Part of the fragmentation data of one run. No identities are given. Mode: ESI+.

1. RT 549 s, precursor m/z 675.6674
**Major (> 30 %)** 640.6288; 360.3517; 642.2993; 642.4771
**Moderate (10–30 %)** 642.0887; 641.6937; 642.6682; 642.8834; 675.6672
**Minor (≤ 10 %)** 658.6409

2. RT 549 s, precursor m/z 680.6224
**Major (> 30 %)** 680.6218
**Moderate (10–30 %)** 640.6304
**Minor (≤ 10 %)** 678.4582; 360.3528; 663.4526; 645.6403; 607.3926; 281.2858

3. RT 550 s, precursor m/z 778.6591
**Major (> 30 %)** 680.6224; 716.6895
**Minor (≤ 10 %)** 743.6184; 491.3467; 761.6273; 696.5966

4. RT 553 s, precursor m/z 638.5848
**Major (> 30 %)** 621.2963; 621.3206; 621.6390; 509.1979
**Moderate (10–30 %)** 621.5999; 565.2356; 57.0729; 137.1242
**Minor (≤ 10 %)** 60.0632

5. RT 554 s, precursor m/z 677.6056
**Major (> 30 %)** 642.6362
**Moderate (10–30 %)** 361.3570; 362.3596; 360.3533; 641.6342; 664.6522; 640.6271
**Minor (≤ 10 %)** 660.6476; 644.2952

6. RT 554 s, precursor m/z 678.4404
**Major (> 30 %)** 643.6397; 642.6385
**Moderate (10–30 %)** 361.3569; 362.3594
**Minor (≤ 10 %)** 641.6327; 360.3536; 363.3606; 640.6235

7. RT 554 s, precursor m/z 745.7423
**Major (> 30 %)** 679.6183
**Moderate (10–30 %)** 644.6418; 643.6403
**Minor (≤ 10 %)** 88.1126; 642.6372; 745.7407

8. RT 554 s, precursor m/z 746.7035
**Major (> 30 %)** 679.6152
**Moderate (10–30 %)** 644.6422; 643.6409
**Minor (≤ 10 %)** 642.6373; 88.1123; 680.6323

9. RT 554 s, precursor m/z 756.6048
**Major (> 30 %)** 756.6070; 679.6172
**Moderate (10–30 %)** 696.5824; 644.6442; 355.2527; 643.6379
**Minor (≤ 10 %)** 746.7345; 680.6198; 642.6322; 337.2433

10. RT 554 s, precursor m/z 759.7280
**Major (> 30 %)** 756.6104; 679.6170; 696.5887
**Moderate (10–30 %)** 355.2493
**Minor (≤ 10 %)** 644.6467; 643.6411; 373.2638; 759.7377; 640.6304; 746.7391

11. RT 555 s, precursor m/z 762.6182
**Major (> 30 %)** 680.6220; 762.6150; 756.6099
**Moderate (10–30 %)** 696.5897; 679.6150; 184.0726
**Minor (≤ 10 %)** 355.2509; 759.5963; 702.6031; 759.7269

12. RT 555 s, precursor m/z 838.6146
**Major (> 30 %)** 680.6230; 762.6167
**Moderate (10–30 %)** 756.6108; 838.6092; 778.5923; 184.0720
**Minor (≤ 10 %)** 679.6171; 696.5909; 702.6097; 653.5483

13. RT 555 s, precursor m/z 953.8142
**Major (> 30 %)** 680.6249; 762.6122; 640.6282; 778.5873; 838.6211
**Moderate (10–30 %)** 279.1586; 675.6710; 756.6099; 696.5833
**Minor (≤ 10 %)** 679.6120

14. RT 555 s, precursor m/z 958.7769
**Major (> 30 %)** 680.6228; 958.7792
**Moderate (10–30 %)** 301.1406; 640.6307; 762.6198; 778.5916
**Minor (≤ 10 %)** 838.6111; 675.6664; 279.1588; 953.7714

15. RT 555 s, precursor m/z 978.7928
**Major (> 30 %)** 680.6245; 978.7914
**Moderate (10–30 %)** 958.7811; 301.1415; 640.6298
**Minor (≤ 10 %)** 762.6166; 184.0730; 778.5914; 675.6660; 953.7659

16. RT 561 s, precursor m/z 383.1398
**Major (> 30 %)** 301.1421
**Minor (≤ 10 %)** 88.1110; 102.1263; 157.0968; 81.0688; 143.0838; 341.1528; 248.9843

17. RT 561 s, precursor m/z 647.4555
**Major (> 30 %)** 577.5164; 647.4650; 301.1446; 383.3351
**Moderate (10–30 %)** 577.6043
**Minor (≤ 10 %)** 577.5699; 577.3619; 577.4318; 383.2192; 147.1131

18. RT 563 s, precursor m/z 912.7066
**Major (> 30 %)** 853.6884; 912.7122
**Moderate (10–30 %)** 817.6133; 567.4426

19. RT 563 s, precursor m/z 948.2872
**Major (> 30 %)** 912.7095; 853.6828
**Moderate (10–30 %)** 567.4434; 817.6172
**Minor (≤ 10 %)** 948.2861; 695.5013

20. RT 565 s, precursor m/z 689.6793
**Major (> 30 %)** 654.6428
**Moderate (10–30 %)** 689.6751
**Minor (≤ 10 %)** 374.3671; 360.3525

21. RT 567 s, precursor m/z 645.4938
**Major (> 30 %)** 603.5309; 645.4858
**Moderate (10–30 %)** 197.0800; 603.4406; 535.3814
**Minor (≤ 10 %)** 523.3817; 603.6201; 149.1318; 613.4744

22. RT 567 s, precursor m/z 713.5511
**Major (> 30 %)** 603.5363; 645.4913; 713.5531; 197.0801; 535.3738; 603.4399
**Minor (≤ 10 %)** 523.3713; 645.6071; 645.5634; 237.1104

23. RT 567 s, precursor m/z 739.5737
**Major (> 30 %)** 603.5385; 713.5535; 645.4924; 197.0794; 713.6520
**Moderate (10–30 %)** 603.4386; 535.3799; 739.5786; 440.3802; 645.5892

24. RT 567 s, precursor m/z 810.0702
**Major (> 30 %)** 713.5507; 603.5316; 645.4819; 197.0802; 739.5717
**Moderate (10–30 %)** 739.6786; 603.4454; 713.6362; 713.6663; 439.3719

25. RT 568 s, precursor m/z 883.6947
**Major (> 30 %)** 833.5847
**Moderate (10–30 %)** 840.6934
**Minor (≤ 10 %)** 655.5721; 88.1122; 840.5882; 739.5601; 840.7880; 713.5652; 840.6399; 645.4879

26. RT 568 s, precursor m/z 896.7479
**Major (> 30 %)** 833.5892; 883.7349; 882.7365
**Moderate (10–30 %)** 840.6927
**Minor (≤ 10 %)** 896.7449; 840.5757; 713.5482; 713.6462; 840.7943; 603.4429

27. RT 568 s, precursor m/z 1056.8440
**Major (> 30 %)** 1056.8383; 1030.8240
**Moderate (10–30 %)** 184.0725
**Minor (≤ 10 %)** 833.5939; 883.7252

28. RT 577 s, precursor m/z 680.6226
**Major (> 30 %)** 680.6243; 603.5363
**Moderate (10–30 %)** 663.4562
**Minor (≤ 10 %)** 607.3927; 551.3328; 495.2684

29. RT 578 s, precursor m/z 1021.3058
**Major (> 30 %)** 680.6245; 1021.3097
**Moderate (10–30 %)** 663.4564
**Minor (≤ 10 %)** 603.5377; 607.3957; 551.3306; 680.4871; 495.2655; 59.0625

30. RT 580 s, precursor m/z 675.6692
**Major (> 30 %)** 640.6302
**Moderate (10–30 %)** 360.3519; 675.6685
**Minor (≤ 10 %)** 380.2787; 366.2663

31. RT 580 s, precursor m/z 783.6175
**Major (> 30 %)** 640.6324; 783.6152
**Moderate (10–30 %)** 360.3535; 675.6698
**Minor (≤ 10 %)** 380.2805; 366.2628

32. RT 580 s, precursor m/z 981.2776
**Major (> 30 %)** 783.6168; 640.6310
**Moderate (10–30 %)** 981.2879; 675.6621
**Minor (≤ 10 %)** 360.3529; 783.7422; 783.7025; 59.0637

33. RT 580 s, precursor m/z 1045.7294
**Major (> 30 %)** 1045.7332
**Moderate (10–30 %)** 783.6133; 640.6271; 981.7740
**Minor (≤ 10 %)** 981.2838; 717.4886; 675.6781; 783.7285; 981.5946; 783.7661

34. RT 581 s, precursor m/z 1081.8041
**Major (> 30 %)** 1045.7268
**Moderate (10–30 %)** 1061.7026; 1061.8669
**Minor (≤ 10 %)** 981.7611; 981.2854; 640.6342

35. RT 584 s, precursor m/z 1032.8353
**Major (> 30 %)** 1032.8394
**Moderate (10–30 %)** 945.7025; 940.7400
**Minor (≤ 10 %)** 184.0734; 663.4618; 595.4756; 607.3919; 495.2664; 551.3306; 945.8033

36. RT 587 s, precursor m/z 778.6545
**Major (> 30 %)** 478.3886; 778.6588; 743.6221
**Moderate (10–30 %)** 491.3410; 761.6374
**Minor (≤ 10 %)** 271.0477; 507.3346; 255.0521; 479.3076; 239.0583

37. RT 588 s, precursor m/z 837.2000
**Major (> 30 %)** 743.6238; 778.6617; 478.3909; 761.6360; 652.5371
**Moderate (10–30 %)** 491.3402; 837.2103; 778.5856; 271.0495
**Minor (≤ 10 %)** 507.3395

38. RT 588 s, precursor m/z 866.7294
**Major (> 30 %)** 866.7271
**Moderate (10–30 %)** 837.5422; 778.6658; 743.6263; 652.5414; 521.4564; 478.3880; 837.2097; 623.5024
**Minor (≤ 10 %)** 761.6349

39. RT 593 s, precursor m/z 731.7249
**Major (> 30 %)** 721.4832
**Moderate (10–30 %)** 696.6921
**Minor (≤ 10 %)** 235.1699; 184.0731; 580.5330; 606.5544; 704.7339; 721.6989

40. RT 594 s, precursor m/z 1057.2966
**Major (> 30 %)** 818.7279; 1057.2958
**Moderate (10–30 %)** 547.4733; 818.6200
**Minor (≤ 10 %)** 721.4801; 573.4862; 521.4581; 696.6918; 545.4548; 575.5024

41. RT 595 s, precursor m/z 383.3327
**Major (> 30 %)** 149.0230
**Moderate (10–30 %)** 301.1404; 383.3313
**Minor (≤ 10 %)** 121.0276

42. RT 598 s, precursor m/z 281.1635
**Major (> 30 %)** 151.0282; 149.0228; 150.0264
**Moderate (10–30 %)** 207.0909; 281.1652
**Minor (≤ 10 %)** 206.0890; 121.0296; 205.0139; 205.0848; 122.0312

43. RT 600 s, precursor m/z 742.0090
**Major (> 30 %)** 478.3906; 742.0060
**Moderate (10–30 %)** 577.8391
**Minor (≤ 10 %)** 659.9354; 577.8688; 167.9884; 478.2721; 478.2193

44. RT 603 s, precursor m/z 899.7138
**Major (> 30 %)** 899.7101; 894.7556
**Moderate (10–30 %)** 549.4863
**Minor (≤ 10 %)** 799.6830; 413.2690; 623.5049; 803.5444; 621.4943; 877.7293; 551.4993

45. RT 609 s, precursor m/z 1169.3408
**Major (> 30 %)** 846.7595
**Moderate (10–30 %)** 573.4914; 575.5059; 1169.3530; 549.4901
**Minor (≤ 10 %)** 547.4744; 601.5226; 891.2564; 829.7319; 551.5068

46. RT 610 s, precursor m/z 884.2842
**Major (> 30 %)** 872.7748; 884.2866; 575.5051
**Moderate (10–30 %)** 599.5050; 579.8228; 601.5142; 573.4861; 580.8303; 855.7463; 611.8792

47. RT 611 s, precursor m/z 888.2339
**Major (> 30 %)** 884.2856; 872.7676
**Moderate (10–30 %)** 579.8188; 580.8298; 611.8806; 612.8870; 581.8358; 575.5060
**Minor (≤ 10 %)** 583.8417; 582.8398

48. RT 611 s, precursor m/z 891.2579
**Major (> 30 %)** 891.2531; 888.2585; 884.2798
**Moderate (10–30 %)** 872.7749
**Minor (≤ 10 %)** 583.8435; 582.8410; 579.8254; 581.8391; 580.8326; 615.9020

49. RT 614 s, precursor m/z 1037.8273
**Major (> 30 %)** 922.7933; 577.5220
**Moderate (10–30 %)** 623.5021; 649.5192; 1037.8337; 905.7622
**Minor (≤ 10 %)** 311.2391; 313.2734

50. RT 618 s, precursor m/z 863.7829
**Major (> 30 %)** 822.7579; 549.4891; 551.5049; 863.7805
**Moderate (10–30 %)** 577.5184; 523.4734
**Minor (≤ 10 %)** 59.0619

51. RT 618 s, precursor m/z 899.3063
**Major (> 30 %)** 822.7543; 863.7804; 899.3063; 549.4886; 578.5224; 577.5212; 626.5230; 551.5027
**Moderate (10–30 %)** 882.7681; 625.5198

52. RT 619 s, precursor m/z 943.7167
**Major (> 30 %)** 899.7913
**Moderate (10–30 %)** 943.7208; 899.3047; 626.5212; 578.5217
**Minor (≤ 10 %)** 577.5191; 882.7682; 822.7527; 552.5074; 863.7835

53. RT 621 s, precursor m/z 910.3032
**Major (> 30 %)** 874.7881; 910.3056; 575.5038; 601.5198; 577.5202
**Moderate (10–30 %)** 606.8477; 607.8524; 603.5356; 605.8372; 608.8564

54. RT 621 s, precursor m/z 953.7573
**Major (> 30 %)** 948.7981; 953.7562
**Moderate (10–30 %)** 910.3084; 627.5369; 603.5359
**Minor (≤ 10 %)** 874.7888; 931.7751; 910.7866; 607.8556; 647.5075

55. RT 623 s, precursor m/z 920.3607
**Major (> 30 %)** 920.3494; 615.8983; 614.8959; 613.8927
**Minor (≤ 10 %)** 616.9061; 879.7476; 612.8889; 917.4237

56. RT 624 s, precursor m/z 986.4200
**Major (> 30 %)** 986.4174; 958.3762; 981.2674
**Moderate (10–30 %)** 923.3107; 88.1124
**Minor (≤ 10 %)** 922.3030; 981.7843; 981.3936; 921.2983

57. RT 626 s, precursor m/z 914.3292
**Major (> 30 %)** 914.3287; 610.8740
**Moderate (10–30 %)** 609.8675; 611.8795; 612.8866
**Minor (≤ 10 %)** 905.7608; 613.8920; 608.8617; 900.8048; 911.4109

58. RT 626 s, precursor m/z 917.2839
**Major (> 30 %)** 612.8851; 613.8915
**Moderate (10–30 %)** 611.8806; 614.8968
**Minor (≤ 10 %)** 610.8749; 914.3311; 609.8683; 914.4166

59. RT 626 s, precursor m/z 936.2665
**Major (> 30 %)** 612.8867; 613.8939; 917.3493
**Moderate (10–30 %)** 936.2639; 611.8809
**Minor (≤ 10 %)** 614.8948; 917.2691

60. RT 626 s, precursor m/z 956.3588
**Major (> 30 %)** 956.3637; 936.2620; 612.8854
**Moderate (10–30 %)** 613.8907; 917.3430
**Minor (≤ 10 %)** 59.0628; 936.5761; 611.8845; 614.8909; 936.7517

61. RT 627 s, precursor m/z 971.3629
**Major (> 30 %)** 956.7820; 956.3592
**Moderate (10–30 %)** 936.2659
**Minor (≤ 10 %)** 612.8865; 613.8922; 917.3506; 955.7793

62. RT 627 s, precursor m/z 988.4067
**Major (> 30 %)** 956.7755; 956.3591; 971.7449
**Moderate (10–30 %)** 930.7644; 936.2642
**Minor (≤ 10 %)** 612.8823; 88.1127; 971.3874; 971.8730; 955.7658

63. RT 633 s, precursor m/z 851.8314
**Major (> 30 %)** 578.5228; 552.5068; 577.5198; 551.5043
**Moderate (10–30 %)** 829.7283; 580.5375; 550.4914
**Minor (≤ 10 %)** 824.7699; 579.5348; 549.4879

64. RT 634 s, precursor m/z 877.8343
**Major (> 30 %)** 578.5226; 577.5194; 604.5393; 603.5355
**Moderate (10–30 %)** 576.5068; 580.5385; 575.5043; 579.5350
**Minor (≤ 10 %)** 860.7772; 552.5063

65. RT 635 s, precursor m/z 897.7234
**Major (> 30 %)** 897.7316; 877.8068; 578.5209
**Moderate (10–30 %)** 604.5385; 577.5162; 603.5378
**Minor (≤ 10 %)** 576.5082; 580.5380; 575.5042; 579.5389

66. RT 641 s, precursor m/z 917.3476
**Major (> 30 %)** 917.3489; 612.8867
**Moderate (10–30 %)** 613.8916
**Minor (≤ 10 %)** 611.8835; 614.8946; 845.6792; 618.5538; 857.7285; 617.5555

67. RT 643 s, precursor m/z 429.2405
**Major (> 30 %)** 429.2402; 165.0900
**Moderate (10–30 %)** 371.1595
**Minor (≤ 10 %)** 88.1124; 412.3168; 59.0621; 383.3363; 177.0958; 205.1301; 163.1105

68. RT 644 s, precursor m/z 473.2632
**Major (> 30 %)** 429.3772; 429.2426; 473.2631; 59.0630
**Moderate (10–30 %)** 165.0899; 429.3134; 413.2688
**Minor (≤ 10 %)** 163.1151; 429.2825; 429.0963

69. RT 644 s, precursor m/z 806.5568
**Major (> 30 %)** 734.5685
**Moderate (10–30 %)** 184.0727
**Minor (≤ 10 %)** 734.7769; 473.2653

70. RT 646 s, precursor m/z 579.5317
**Major (> 30 %)** 301.1413
**Moderate (10–30 %)** 579.5355
**Minor (≤ 10 %)** 369.3523

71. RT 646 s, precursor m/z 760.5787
**Major (> 30 %)** 760.5868; 301.1411; 184.0730
**Moderate (10–30 %)** 579.5329; 369.3527
**Minor (≤ 10 %)** 579.2964; 666.6177; 551.5075; 666.5079; 666.4323

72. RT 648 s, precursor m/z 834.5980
**Major (> 30 %)** 579.5349; 834.5996
**Moderate (10–30 %)** 694.5378; 184.0734
**Minor (≤ 10 %)** 577.5209; 407.2617; 551.5035; 502.3400; 327.2928

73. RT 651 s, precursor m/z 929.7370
**Major (> 30 %)** 929.7312; 887.7473; 910.8500; 871.7704
**Moderate (10–30 %)** 565.5577
**Minor (≤ 10 %)** 580.5385; 579.5331; 637.5608; 866.8174

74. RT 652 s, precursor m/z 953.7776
**Major (> 30 %)** 936.8932; 871.7718; 953.7726
**Moderate (10–30 %)** 929.7298
**Minor (≤ 10 %)** 936.7958; 887.7442; 910.8468; 591.5686

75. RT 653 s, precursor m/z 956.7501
**Major (> 30 %)** 871.7727; 956.7513
**Moderate (10–30 %)** 953.7784; 936.8954
**Minor (≤ 10 %)** 874.7845; 655.5649; 912.7668

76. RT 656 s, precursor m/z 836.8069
**Major (> 30 %)** 563.5406; 836.8129; 651.5362
**Moderate (10–30 %)** 537.5245; 819.7848; 565.5565; 591.5715
**Minor (≤ 10 %)** 551.5040; 695.5040; 577.5205

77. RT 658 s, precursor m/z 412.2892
**Major (> 30 %)** 369.3520
**Moderate (10–30 %)** 412.2893; 395.2667
**Minor (≤ 10 %)** 369.2268; 371.1588; 369.2549; 301.1412; 161.1337; 369.1570; 215.1811

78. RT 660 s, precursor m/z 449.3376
**Major (> 30 %)** 413.2666
**Moderate (10–30 %)** 59.0628; 301.1414
**Minor (≤ 10 %)** 449.3413; 383.3333

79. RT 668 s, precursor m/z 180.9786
**Major (> 30 %)** 140.9912; 98.9759; 117.0592
**Moderate (10–30 %)** 123.9715; 71.9512; 54.9859; 64.9306; 139.9766
**Minor (≤ 10 %)** 121.0323; 56.9650

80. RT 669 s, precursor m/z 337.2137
**Major (> 30 %)** 59.0627; 149.0233; 151.0290; 150.0265
**Minor (≤ 10 %)** 207.0920; 337.2150; 281.1588; 206.0900; 281.1732; 122.0346

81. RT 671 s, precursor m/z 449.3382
**Major (> 30 %)** 413.2667
**Moderate (10–30 %)** 59.0628; 449.3381
**Minor (≤ 10 %)** 301.1394; 380.2806

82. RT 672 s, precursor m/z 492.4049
**Major (> 30 %)** 102.1282; 413.2668; 492.4064
**Moderate (10–30 %)** 449.3446
**Minor (≤ 10 %)** 464.3704; 60.0831; 301.1370; 380.2868

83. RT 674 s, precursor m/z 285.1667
**Major (> 30 %)** 285.1689; 226.9974; 173.0430
**Moderate (10–30 %)** 199.0241; 229.1079
**Minor (≤ 10 %)** 183.0112; 201.1229; 247.1167; 142.0842; 88.1133

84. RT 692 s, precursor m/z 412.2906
**Major (> 30 %)** 412.2926; 371.1640; 395.2666
**Moderate (10–30 %)** 371.2045; 371.2415; 371.3217; 175.1311; 59.0516
**Minor (≤ 10 %)** 371.2657; 203.1283

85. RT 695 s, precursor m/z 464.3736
**Major (> 30 %)** 464.3749; 74.0979
**Minor (≤ 10 %)** 447.1206; 361.0279; 88.1134; 149.0228; 447.2555; 377.2222; 223.0672; 381.2003

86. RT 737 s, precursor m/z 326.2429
**Major (> 30 %)** 309.2262; 285.1680
**Moderate (10–30 %)** 326.2447; 59.0512; 88.1134; 173.0403; 303.1763; 175.1326
**Minor (≤ 10 %)** 309.1572; 229.1052

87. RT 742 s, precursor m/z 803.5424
**Major (> 30 %)** 413.2667; 579.5347; 803.5410
**Minor (≤ 10 %)** 694.5417; 743.4578

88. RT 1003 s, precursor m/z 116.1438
**Major (> 30 %)** 116.1434; 74.1000
**Minor (≤ 10 %)** 72.0802

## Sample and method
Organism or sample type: Mus musculus
Material: retinal tissue
Genotype: Abca1/Abcg1 double knockout, rod specific
Time: 1 year old
Dataset: Metabolomics Workbench ST000682 - GNPS - Retinal tissue knockout to study efflux of cholesterol (AGCA1/G1 double KO - TY and LysM cre) - part II
MassIVE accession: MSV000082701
